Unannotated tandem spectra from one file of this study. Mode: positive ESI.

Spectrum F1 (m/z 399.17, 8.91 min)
136.07 -> 3;
139.96 -> 3;
203.10 -> 5;
219.11 -> 6;
229.11 -> 4;
250.03 -> 100;
264.10 -> 4;
267.09 -> 2;
283.14 -> 4;
286.17 -> 4;
298.08 -> 41;
301.14 -> 3;
380.13 -> 17;
381.09 -> 14;
382.04 -> 17;
383.01 -> 2

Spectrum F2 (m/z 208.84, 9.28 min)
83.99 -> 8;
110.05 -> 5;
111.96 -> 2;
123.08 -> 2;
124.92 -> 15;
136.03 -> 9;
137.88 -> 3;
140.00 -> 2;
152.98 -> 8;
164.01 -> 16;
165.02 -> 4;
165.92 -> 30;
181.02 -> 100;
189.86 -> 17;
190.92 -> 14;
191.95 -> 53;
198.90 -> 2

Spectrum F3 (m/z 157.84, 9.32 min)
69.94 -> 3;
72.79 -> 2;
73.88 -> 14;
74.90 -> 7;
96.81 -> 4;
97.77 -> 2;
98.78 -> 5;
109.94 -> 2;
110.94 -> 12;
111.94 -> 47;
112.87 -> 66;
113.85 -> 100;
114.97 -> 3;
115.98 -> 2;
131.83 -> 4;
139.99 -> 2

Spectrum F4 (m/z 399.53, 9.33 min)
140.04 -> 3;
195.09 -> 2;
203.04 -> 4;
219.02 -> 7;
229.13 -> 5;
250.06 -> 100;
251.16 -> 5;
252.02 -> 2;
264.13 -> 3;
268.10 -> 3;
283.18 -> 3;
286.18 -> 7;
297.99 -> 51;
301.12 -> 3;
380.17 -> 15;
381.16 -> 17;
382.13 -> 20;
383.04 -> 2

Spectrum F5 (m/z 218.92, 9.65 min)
73.89 -> 12;
101.98 -> 19;
103.93 -> 5;
118.16 -> 5;
119.01 -> 100;
129.17 -> 8;
158.08 -> 19;
158.89 -> 7;
162.06 -> 5;
173.08 -> 7;
175.09 -> 33;
176.06 -> 5;
182.16 -> 5;
185.14 -> 5;
186.00 -> 10;
199.98 -> 82;
201.08 -> 72;
202.08 -> 9

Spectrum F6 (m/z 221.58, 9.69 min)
103.99 -> 14;
116.99 -> 3;
129.07 -> 14;
133.09 -> 3;
134.03 -> 3;
161.10 -> 3;
162.90 -> 12;
175.08 -> 27;
176.12 -> 16;
177.12 -> 18;
178.08 -> 4;
179.11 -> 4;
189.14 -> 4;
193.27 -> 2;
200.08 -> 4;
203.02 -> 100;
204.10 -> 23;
205.20 -> 10

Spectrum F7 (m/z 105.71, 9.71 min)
59.97 -> 85;
60.99 -> 15;
63.86 -> 3;
86.93 -> 27;
87.91 -> 100;
88.94 -> 10

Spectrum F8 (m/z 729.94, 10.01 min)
300.98 -> 4;
319.20 -> 100;
320.23 -> 18;
401.25 -> 65;
402.18 -> 10;
410.29 -> 5;
411.22 -> 92;
412.32 -> 16;
519.28 -> 46;
520.52 -> 6;
529.38 -> 55;
530.52 -> 20;
610.43 -> 9;
611.38 -> 87;
612.42 -> 20;
710.25 -> 6;
711.51 -> 5;
712.34 -> 7

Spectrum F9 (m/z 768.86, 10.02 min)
454.24 -> 16;
468.28 -> 8;
469.26 -> 8;
537.31 -> 9;
554.33 -> 15;
568.42 -> 87;
569.37 -> 20;
622.37 -> 11;
649.42 -> 9;
650.29 -> 96;
651.36 -> 43;
652.42 -> 13;
667.38 -> 19;
668.36 -> 36;
733.42 -> 19;
750.49 -> 46;
751.34 -> 100;
752.39 -> 22

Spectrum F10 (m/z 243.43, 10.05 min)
111.98 -> 3;
129.06 -> 5;
146.93 -> 3;
153.00 -> 3;
185.11 -> 4;
198.07 -> 3;
224.00 -> 9;
225.02 -> 100;
226.07 -> 22;
227.06 -> 16

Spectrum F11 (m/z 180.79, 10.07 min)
69.91 -> 3;
111.99 -> 7;
119.06 -> 32;
120.00 -> 4;
121.07 -> 4;
122.95 -> 2;
124.03 -> 3;
125.06 -> 10;
135.04 -> 4;
135.95 -> 21;
137.04 -> 27;
138.11 -> 12;
140.09 -> 3;
153.02 -> 14;
154.11 -> 12;
161.97 -> 65;
163.00 -> 100;
164.13 -> 8

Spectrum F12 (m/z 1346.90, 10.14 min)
959.42 -> 11;
1015.55 -> 4;
1176.45 -> 4;
1177.59 -> 8;
1206.41 -> 10;
1263.81 -> 16;
1279.64 -> 5;
1299.09 -> 4;
1314.91 -> 100;
1315.67 -> 45;
1316.41 -> 16;
1328.91 -> 4

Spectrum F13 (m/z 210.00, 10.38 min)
83.97 -> 5;
109.99 -> 5;
124.96 -> 11;
126.01 -> 2;
136.00 -> 11;
138.02 -> 4;
139.06 -> 2;
152.94 -> 6;
163.03 -> 3;
163.97 -> 17;
165.14 -> 8;
165.94 -> 33;
167.06 -> 5;
181.01 -> 100;
182.11 -> 16;
191.11 -> 10;
192.02 -> 76;
193.10 -> 10

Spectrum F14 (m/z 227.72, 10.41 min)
95.85 -> 8;
169.00 -> 4;
182.01 -> 3;
209.09 -> 12;
210.11 -> 100;
211.03 -> 25

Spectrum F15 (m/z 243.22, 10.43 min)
112.01 -> 3;
129.06 -> 6;
147.05 -> 3;
153.00 -> 4;
184.98 -> 3;
224.08 -> 12;
225.06 -> 100;
226.05 -> 15;
227.01 -> 13

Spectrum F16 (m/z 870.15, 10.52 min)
321.37 -> 3;
338.37 -> 100;
419.09 -> 6;
474.86 -> 10;
475.39 -> 10;
533.51 -> 3;
535.41 -> 3;
599.50 -> 2;
626.50 -> 3;
627.69 -> 5;
664.41 -> 6;
825.50 -> 3;
836.68 -> 3;
837.82 -> 4;
846.49 -> 3;
850.60 -> 14;
851.52 -> 17;
852.51 -> 6

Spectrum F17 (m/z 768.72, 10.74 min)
454.20 -> 12;
469.28 -> 10;
554.33 -> 13;
567.44 -> 9;
568.37 -> 94;
569.40 -> 30;
622.40 -> 11;
649.42 -> 12;
650.36 -> 97;
651.38 -> 51;
652.44 -> 16;
667.44 -> 23;
668.35 -> 37;
669.43 -> 9;
733.41 -> 24;
750.40 -> 47;
751.38 -> 100;
752.51 -> 30

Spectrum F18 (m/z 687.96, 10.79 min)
201.02 -> 33;
202.14 -> 3;
283.20 -> 4;
319.22 -> 100;
320.18 -> 14;
369.28 -> 84;
370.24 -> 15;
383.27 -> 6;
401.25 -> 57;
402.27 -> 12;
487.38 -> 65;
488.38 -> 11;
568.33 -> 5;
569.31 -> 92;
570.41 -> 20;
668.41 -> 5;
669.50 -> 7;
670.39 -> 4

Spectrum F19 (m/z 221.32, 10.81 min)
104.08 -> 11;
116.92 -> 28;
119.00 -> 3;
120.05 -> 4;
129.09 -> 5;
132.96 -> 18;
151.10 -> 4;
161.00 -> 7;
163.00 -> 5;
175.05 -> 24;
175.99 -> 54;
177.04 -> 15;
189.05 -> 4;
202.08 -> 26;
202.96 -> 100;
204.12 -> 13;
205.18 -> 4

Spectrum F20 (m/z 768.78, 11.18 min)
454.19 -> 15;
469.29 -> 9;
554.32 -> 13;
568.37 -> 90;
569.40 -> 25;
622.37 -> 10;
649.33 -> 11;
650.27 -> 91;
651.37 -> 52;
652.44 -> 16;
667.45 -> 21;
668.40 -> 36;
669.40 -> 11;
733.32 -> 21;
734.37 -> 9;
750.39 -> 46;
751.39 -> 100;
752.43 -> 29

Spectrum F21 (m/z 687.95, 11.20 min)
201.05 -> 32;
202.06 -> 4;
283.19 -> 3;
319.22 -> 100;
320.33 -> 13;
368.25 -> 4;
369.17 -> 79;
370.24 -> 19;
383.39 -> 5;
401.23 -> 58;
402.31 -> 12;
487.38 -> 65;
488.45 -> 14;
568.42 -> 6;
569.29 -> 86;
570.43 -> 20;
583.46 -> 4;
669.51 -> 6

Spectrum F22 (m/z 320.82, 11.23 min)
139.95 -> 100;
202.95 -> 23;
261.11 -> 3;
302.08 -> 8;
303.07 -> 13;
304.07 -> 3

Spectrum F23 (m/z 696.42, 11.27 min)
337.09 -> 3;
496.31 -> 3;
534.04 -> 2;
579.37 -> 4;
594.59 -> 3;
595.41 -> 6;
596.33 -> 100;
597.46 -> 19;
635.36 -> 3;
677.00 -> 7;
677.54 -> 14;
678.27 -> 51;
679.28 -> 14

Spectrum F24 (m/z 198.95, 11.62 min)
137.93 -> 12;
153.06 -> 3;
154.03 -> 39;
155.07 -> 10;
162.94 -> 21;
179.98 -> 100;
180.93 -> 48;
182.01 -> 3

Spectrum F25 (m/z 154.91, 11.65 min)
70.92 -> 2;
73.95 -> 16;
96.84 -> 5;
110.00 -> 3;
111.89 -> 100;
126.98 -> 2;
129.89 -> 6;
135.90 -> 13;
136.92 -> 3;
137.84 -> 22

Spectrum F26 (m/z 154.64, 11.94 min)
59.95 -> 3;
94.96 -> 7;
109.87 -> 5;
112.05 -> 2;
127.08 -> 4;
135.97 -> 42;
137.06 -> 11;
137.91 -> 100

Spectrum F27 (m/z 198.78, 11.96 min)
137.88 -> 8;
144.94 -> 2;
153.01 -> 2;
154.05 -> 35;
155.07 -> 10;
162.46 -> 2;
162.96 -> 21;
179.98 -> 100;
181.06 -> 38;
182.08 -> 3

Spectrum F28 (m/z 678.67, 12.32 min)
303.22 -> 4;
304.35 -> 4;
305.36 -> 3;
321.38 -> 4;
322.28 -> 6;
323.37 -> 4;
338.26 -> 73;
339.29 -> 100;
340.27 -> 73;
435.28 -> 2;
537.32 -> 18;
635.33 -> 3;
659.43 -> 2;
660.57 -> 3;
661.48 -> 3

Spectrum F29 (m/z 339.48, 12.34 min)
128.03 -> 3;
149.06 -> 4;
155.93 -> 3;
170.05 -> 4;
184.05 -> 5;
191.04 -> 4;
198.10 -> 5;
212.14 -> 7;
226.11 -> 5;
240.10 -> 5;
254.22 -> 7;
268.20 -> 5;
282.22 -> 4;
303.25 -> 52;
304.28 -> 11;
320.22 -> 3;
321.23 -> 100;
322.28 -> 23

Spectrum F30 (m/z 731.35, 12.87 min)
283.20 -> 4;
319.23 -> 100;
320.26 -> 30;
321.29 -> 7;
401.27 -> 52;
402.28 -> 21;
403.26 -> 6;
411.30 -> 73;
412.28 -> 38;
413.29 -> 10;
519.43 -> 7;
520.45 -> 6;
529.46 -> 68;
530.44 -> 32;
531.52 -> 10;
611.39 -> 84;
612.37 -> 49;
613.40 -> 18

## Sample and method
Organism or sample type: Streptomyces coelicolor
MS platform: LTQ FT
Study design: Streptomyces coelicolor colonies on agar were analysed by nanoDESI-MS to test the effect of an actinobacterial signaling metabolite (HYM) compared with untreated controls. Colonies were sampled over several days in polar and non-polar modes.
Preparation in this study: nanoDESI-MS directly from colonies on agar; polar and non-polar extraction solvents; LTQ FT instrument.
This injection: treatment: untreated control; material: colony on agar; method: nanoDESI-MS non-polar; time: day 2
Study: Streptomyces coelicolor vs. bacterial signaling molecules
